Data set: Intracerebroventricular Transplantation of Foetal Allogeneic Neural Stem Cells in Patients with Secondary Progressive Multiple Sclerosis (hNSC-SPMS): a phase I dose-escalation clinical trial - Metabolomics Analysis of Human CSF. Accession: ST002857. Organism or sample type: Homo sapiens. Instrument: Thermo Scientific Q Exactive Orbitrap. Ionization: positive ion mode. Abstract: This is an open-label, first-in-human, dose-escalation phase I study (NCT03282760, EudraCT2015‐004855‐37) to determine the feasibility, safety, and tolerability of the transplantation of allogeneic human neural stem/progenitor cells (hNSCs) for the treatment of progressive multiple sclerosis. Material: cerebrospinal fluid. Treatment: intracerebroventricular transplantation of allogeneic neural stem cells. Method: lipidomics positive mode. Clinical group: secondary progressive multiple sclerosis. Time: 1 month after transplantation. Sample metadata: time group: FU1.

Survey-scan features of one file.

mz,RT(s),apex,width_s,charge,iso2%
218.032,131,5.7e4,10,-,-
185.128,131,5.3e4,12,-,-
475.002,132,2.6e5,6,-,-
563.165,132,1.6e5,12,1,-
507.066,132,1.5e5,9,-,-
491.035,132,1.5e5,4,-,-
657.193,132,1.1e5,6,-,-
489.055,132,8.5e4,22,-,-
572.149,133,1.0e5,9,-,-
724.143,134,3.1e5,5,-,-
685.187,134,2.1e5,4,-,-
644.187,134,1.2e5,6,-,-
687.184,134,1.1e5,5,-,-
695.138,134,7.5e4,11,-,-
139.123,134,5.0e4,7,-,-
238.078,136,2.6e5,6,-,-
498.167,136,2.3e5,6,-,-
181.071,136,2.0e5,6,-,-
450.114,136,1.7e5,11,-,-
526.095,136,1.2e5,13,-,-
163.060,136,1.1e5,6,-,-
711.145,136,8.8e4,10,-,-
228.196,137,2.5e5,10,-,-
239.076,137,2.2e5,6,-,-
444.380,137,1.7e5,7,-,-
545.080,137,1.6e5,6,-,-
411.094,137,1.6e5,38,-,-
509.191,137,8.3e4,5,-,-
522.117,138,5.4e4,9,-,-
561.098,139,3.1e5,6,-,-
382.044,139,2.7e5,6,1,-
507.157,139,2.5e5,7,-,-
695.095,139,2.5e5,10,1,53
475.185,139,2.4e5,6,-,-
567.118,139,2.3e5,6,-,-
491.125,139,2.1e5,6,1,-
433.048,139,1.9e5,6,-,-
344.976,139,1.8e5,6,-,-
627.161,139,1.7e5,6,-,-
526.139,139,1.5e5,7,-,-
579.071,139,1.4e5,7,-,-
589.098,139,1.3e5,6,-,-
433.084,139,1.2e5,10,-,-
461.133,139,7.8e4,9,-,-
947.235,141,3.0e5,6,1,74
419.085,141,2.1e5,6,-,-
419.316,141,1.5e5,10,-,-
655.103,141,1.4e5,5,-,-
450.165,141,1.3e5,5,-,-
324.986,141,1.2e5,9,-,-
415.341,141,1.2e5,9,-,-
597.114,141,9.6e4,42,-,-
185.129,141,4.8e4,75,-,-
579.124,142,2.6e5,7,-,-
243.071,142,2.6e5,6,-,-
392.109,142,1.4e5,11,-,-
698.273,142,1.2e5,7,-,-
655.131,143,2.6e5,9,1,58
684.258,143,1.2e5,7,-,-
718.208,146,8.3e4,5,-,-
206.175,146,3.9e4,46,-,-
310.310,147,1.7e5,10,-,-
778.208,147,1.4e5,9,-,-
783.165,147,7.0e4,5,-,-
218.175,148,4.1e4,66,-,-
589.121,149,1.4e5,5,-,-
584.205,149,8.0e4,10,-,-
524.134,149,4.6e4,6,-,-
651.102,151,2.2e5,5,1,-
579.196,151,2.1e5,6,1,38
447.347,151,1.8e5,9,1,-
507.066,151,1.7e5,6,-,-
700.252,151,1.2e5,6,1,-
581.102,151,1.1e5,8,-,-
563.164,151,1.1e5,13,1,-
336.326,151,5.2e4,13,-,-
536.165,151,4.4e4,19,-,-
509.154,151,3.9e4,8,-,-
204.116,151,3.8e4,17,-,-
716.228,152,2.8e5,8,1,51
429.240,152,2.0e5,11,1,-
850.250,152,1.9e5,5,-,-
851.250,152,1.7e5,5,-,-
891.277,152,1.6e5,5,1,-
491.035,152,1.5e5,6,-,-
251.128,152,1.1e5,15,-,-
261.148,152,1.0e5,10,-,-
639.162,152,8.4e4,9,1,-
492.405,152,8.4e4,9,-,-
454.293,152,6.9e4,10,-,-
438.379,152,3.5e4,137,-,-
168.113,152,3.1e4,66,-,-
772.291,153,9.3e4,6,-,-
259.190,153,9.2e4,9,-,-
673.114,153,8.4e4,6,-,-
840.156,153,7.4e4,10,1,67
464.373,153,5.6e4,10,-,-
509.190,153,4.5e4,19,-,-
412.093,153,3.9e4,23,-,-
595.157,156,1.0e5,8,-,-
508.190,156,8.0e4,17,-,-
852.227,156,6.3e4,9,1,82
894.255,156,3.5e4,9,-,-
297.243,156,2.8e4,57,-,-
521.184,157,4.1e4,35,-,-
669.154,158,1.4e5,6,1,39
312.326,158,7.2e4,9,-,-
729.187,158,5.6e4,5,-,-
344.985,158,2.3e4,16,-,-
360.324,159,1.9e5,9,1,-
647.165,159,8.7e4,5,-,-
321.315,159,8.4e4,9,-,-
670.242,159,7.8e4,10,1,-
821.216,159,4.7e4,6,-,-
396.395,159,3.7e4,8,-,-
596.158,159,3.0e4,6,-,-
208.133,159,2.3e4,26,-,-
781.189,161,2.2e5,6,1,52
419.316,161,1.7e5,10,1,-
797.161,161,9.0e4,5,-,-
804.264,161,8.1e4,5,-,-
368.425,161,5.4e4,17,-,-
262.982,161,4.6e4,56,-,-
271.227,161,2.7e4,128,-,-
192.114,161,2.6e4,27,-,-
154.121,161,2.5e4,16,-,-
186.113,161,2.5e4,46,-,-
167.118,161,2.2e4,48,-,-
190.144,161,2.2e4,18,-,-
199.144,161,2.2e4,16,-,-
780.190,162,1.3e5,9,-,-
672.218,162,4.7e4,20,-,-
226.059,162,2.6e4,42,-,-
155.118,163,3.0e4,76,-,-
477.368,163,2.5e4,9,-,-
433.332,165,5.2e4,10,-,-
614.164,165,4.3e4,17,-,-
633.193,165,3.6e4,44,-,-
366.373,166,1.4e5,10,1,-
803.206,166,7.8e4,9,1,50
745.153,166,5.6e4,9,-,-
746.153,166,5.2e4,17,-,-
767.135,166,4.3e4,10,-,-
747.152,166,4.0e4,9,-,-
273.167,166,3.4e4,46,-,-
188.128,166,2.3e4,14,-,-
227.201,166,2.1e4,42,-,-
716.229,167,2.8e5,7,1,43
757.256,167,1.8e5,7,1,42
277.176,167,2.2e4,14,-,-
570.458,167,1.9e4,17,-,-
850.251,169,2.7e5,5,1,63
953.223,169,5.3e4,9,1,70
174.113,169,2.3e4,33,-,-
447.347,170,2.2e5,9,1,-
912.197,170,6.0e4,9,1,69
340.358,170,3.9e4,9,-,-
261.131,170,2.6e4,60,-,-
505.400,171,6.3e4,9,-,-
469.329,171,3.8e4,5,-,-
282.279,171,2.5e4,126,-,-
512.416,171,2.0e4,16,-,-
473.265,172,6.5e4,63,1,-
685.185,172,6.0e4,8,-,-
425.363,172,3.0e4,5,-,-
519.344,172,2.8e4,56,-,-
688.186,172,2.5e4,7,-,-
159.113,172,1.9e4,21,-,-
192.160,172,1.7e4,8,-,-
597.135,174,3.5e4,7,-,-
707.169,175,4.1e4,8,-,-
708.170,175,3.1e4,5,-,-
656.195,175,2.8e4,5,-,-
169.097,175,2.1e4,21,-,-
707.208,175,1.8e4,8,-,-
721.507,176,2.3e5,8,-,-
167.049,176,3.2e4,39,-,-
223.121,176,2.9e4,42,-,-
723.513,176,2.6e4,8,-,-
242.089,176,1.8e4,16,-,-
758.570,178,8.5e4,7,1,-
782.569,178,7.4e4,7,-,-
852.229,178,5.5e4,5,-,-
893.256,178,4.7e4,5,1,78
179.077,178,4.1e4,52,-,-
244.103,179,6.7e4,43,-,-
367.070,179,5.8e4,46,-,-
360.044,179,2.8e4,37,-,-
163.064,179,2.1e4,14,-,-
394.346,180,4.0e4,12,-,-
227.106,180,3.4e4,49,-,-
241.026,180,2.9e4,60,-,-
200.023,180,2.6e4,26,-,-
212.128,180,2.4e4,29,-,-
188.128,180,1.9e4,70,-,-
222.055,180,1.8e4,16,-,-
185.086,182,4.1e4,46,-,-
241.123,182,3.9e4,47,-,-
166.052,182,2.5e4,26,-,-
325.023,182,1.9e4,12,-,-
345.125,183,2.8e5,37,-,-
760.585,183,1.6e5,7,1,-
326.094,183,9.4e4,33,1,25
261.155,183,6.9e4,50,-,-
142.035,183,4.6e4,52,-,-
221.160,183,3.7e4,44,-,-
203.077,183,3.1e4,43,-,-
305.110,183,2.4e4,35,-,-
285.067,183,2.4e4,22,-,-
368.072,183,2.3e4,14,-,-
226.144,183,2.0e4,8,-,-
221.124,184,1.9e5,70,1,-
263.134,184,1.1e5,44,-,-
301.045,184,5.5e4,35,-,-
261.120,184,4.5e4,47,-,-
303.114,184,3.8e4,35,-,-
322.990,184,3.4e4,39,-,-
222.005,184,3.1e4,39,-,-
319.092,184,2.9e4,25,-,-
182.022,184,2.6e4,47,-,-
265.175,184,2.4e4,30,-,-
226.109,184,2.4e4,29,-,-
217.075,184,2.2e4,35,-,-
304.079,184,2.1e4,22,-,-
227.056,184,2.0e4,20,-,-
279.088,184,1.9e4,10,-,-
361.102,186,1.5e5,40,1,-
177.044,186,1.4e5,46,-,-
342.071,186,7.9e4,37,-,-
176.983,186,5.8e4,68,-,-
175.985,186,3.3e4,61,-,-
206.028,186,2.9e4,40,-,-
242.124,186,2.9e4,43,-,-
379.075,186,2.4e4,29,-,-
323.077,186,2.4e4,20,-,-
319.018,186,2.3e4,27,-,-
198.989,186,2.0e4,22,-,-
358.049,186,1.9e4,10,-,-
285.243,186,1.8e4,12,-,-
140.986,187,1.0e5,55,-,-
319.055,187,5.5e4,38,-,-
158.049,187,5.0e4,47,-,-
221.087,187,4.2e4,43,-,-
217.111,187,3.3e4,44,-,-
180.979,187,2.4e4,31,-,-
157.975,187,2.4e4,48,-,-
610.184,187,2.3e4,30,-,-
140.996,187,2.1e4,33,-,-
199.001,188,2.7e5,66,-,-
346.126,188,8.8e4,38,-,-
247.114,188,7.2e4,43,-,-
241.036,188,7.1e4,38,-,-
202.129,188,3.7e4,40,-,-
237.065,188,1.7e4,8,-,-
347.122,189,7.0e4,38,-,-
303.078,189,6.3e4,37,-,-
279.112,189,3.8e4,47,-,-
258.138,189,2.6e4,46,-,-
187.057,189,2.5e4,26,-,-
205.067,189,2.4e4,38,-,-
750.559,191,1.2e5,8,1,-
680.481,191,7.8e4,8,1,-
764.574,191,5.1e4,10,-,-
383.048,191,4.6e4,35,-,-
200.096,191,4.5e4,47,-,-
216.091,191,4.1e4,46,-,-
568.567,191,3.1e4,5,-,-
377.080,191,2.9e4,29,-,-
200.035,191,2.7e4,40,-,-
172.976,191,2.5e4,57,-,-
218.107,192,1.1e5,50,-,-
512.504,192,9.2e4,8,-,-
260.154,192,7.9e4,47,-,-
237.138,192,6.5e4,50,-,-
205.086,192,4.1e4,61,-,-
244.061,192,3.8e4,44,-,-
219.127,192,3.2e4,46,-,-
380.073,192,2.4e4,34,-,-
198.080,192,2.3e4,14,-,-
363.099,192,2.2e4,23,-,-
279.148,193,2.1e5,47,-,-
200.997,193,1.1e5,60,-,-
201.097,193,5.3e4,46,-,-
361.042,193,4.2e4,47,-,-
239.126,193,2.5e4,30,-,-
195.054,193,2.2e4,31,-,-
266.171,193,2.1e4,29,-,-
219.030,195,2.2e5,57,-,-
550.629,195,1.3e5,9,1,-
263.145,195,1.2e5,46,-,-
158.013,195,6.2e4,53,-,-
175.064,195,5.5e4,50,-,-
183.062,195,5.4e4,56,-,-
177.080,195,5.0e4,46,-,-
260.081,195,4.8e4,50,-,-
228.083,195,3.2e4,42,-,-
201.109,195,2.6e4,35,-,-
361.078,195,2.3e4,21,-,-
186.086,195,2.1e4,29,-,-
203.088,196,1.6e5,46,-,-
220.094,196,5.4e4,47,-,-
237.101,196,5.0e4,55,-,-
263.092,196,4.9e4,47,-,-
551.504,196,4.2e4,9,-,-
199.076,196,4.1e4,52,-,-
244.115,196,3.5e4,42,-,-
277.169,196,3.4e4,47,-,-
266.145,196,3.4e4,43,-,-
219.054,196,3.1e4,44,-,-
203.034,196,2.9e4,39,-,-
208.133,196,2.1e4,17,-,-
277.133,196,2.1e4,13,-,-
346.101,196,2.1e4,18,-,-
154.123,196,2.1e4,94,-,-
199.144,196,2.0e4,27,-,-
199.039,197,4.2e4,53,-,-
459.286,197,2.9e4,51,-,-
155.996,197,2.3e4,35,-,-
364.077,197,1.8e4,13,-,-
540.535,199,1.0e5,8,1,-
219.066,199,4.9e4,46,-,-
363.157,199,4.5e4,53,-,-
160.046,199,2.9e4,55,-,-
221.099,199,2.7e4,48,-,-
280.151,199,2.7e4,38,-,-
348.099,199,2.1e4,22,-,-
184.057,200,4.2e4,44,-,-
282.123,200,1.7e4,12,-,-
579.535,201,8.6e4,7,-,-
614.572,201,7.0e4,8,-,-
345.100,201,5.8e4,40,-,-
601.487,201,3.6e4,26,-,-
568.567,204,5.6e4,7,-,-
656.583,204,4.3e4,5,-,-
265.143,204,2.9e4,117,-,-
220.034,204,1.9e4,23,-,-
642.603,205,9.0e4,7,-,-
607.566,205,8.3e4,7,-,-
235.122,205,5.7e4,48,-,-
738.591,205,4.0e4,22,1,-
279.184,205,3.9e4,50,-,-
602.489,205,2.0e4,9,-,-
172.097,205,2.0e4,14,-,-
647.459,206,1.3e5,7,1,-
423.214,206,1.0e5,86,-,-
483.272,206,7.8e4,121,-,-
612.985,206,3.8e4,95,-,-
203.063,206,2.7e4,34,-,-
180.045,206,2.4e4,40,-,-
764.574,206,2.3e4,13,-,-
236.073,206,2.2e4,30,-,-
1054.298,208,4.5e4,14,1,98
684.614,208,4.4e4,5,-,-
279.123,208,2.8e4,42,-,-
1128.317,209,5.7e4,9,1,85
1170.344,209,3.8e4,5,-,-
660.614,210,1.5e5,17,1,16
448.979,210,9.0e4,60,-,-
530.982,210,7.9e4,90,-,-
515.008,210,7.6e4,47,-,-
546.956,210,7.2e4,63,-,-
433.005,210,6.9e4,73,-,-
471.214,210,4.6e4,68,-,-
562.929,210,3.8e4,85,-,-
1244.362,210,3.2e4,10,-,-
694.988,210,2.3e4,67,-,-
727.682,212,7.8e4,22,1,-
1204.335,212,4.3e4,13,-,-
1202.335,212,3.8e4,12,-,-
1278.355,213,4.5e4,8,-,-
259.097,213,2.4e4,43,-,-
451.120,213,2.3e4,22,-,-
512.416,213,1.8e4,13,-,-
685.636,214,3.1e4,24,-,-
424.218,214,2.9e4,55,-,-
464.953,216,6.3e4,61,-,-
674.630,216,5.2e4,16,1,-
480.927,216,2.8e4,56,-,-
453.225,216,2.7e4,51,-,-
156.042,216,2.6e4,29,-,-
699.650,216,2.6e4,14,-,-
489.225,217,1.0e5,69,1,-
768.707,217,6.1e4,7,-,-
382.949,217,2.6e4,44,-,-
531.272,217,2.6e4,55,-,-
381.167,218,1.7e5,68,1,-
300.946,218,8.3e4,60,-,-
782.723,218,6.9e4,8,-,-
804.711,218,6.4e4,14,1,34
628.959,218,3.2e4,81,-,-
136.940,218,2.8e4,47,-,-
441.225,219,1.9e5,106,1,-
769.674,219,1.5e5,16,1,22
796.738,219,1.1e5,7,1,-
810.754,219,8.1e4,7,-,-
822.754,219,4.4e4,10,-,-
366.976,219,3.6e4,91,-,-
597.011,219,2.6e4,74,-,-
204.160,219,1.8e4,34,-,-
423.178,219,1.7e4,10,-,-
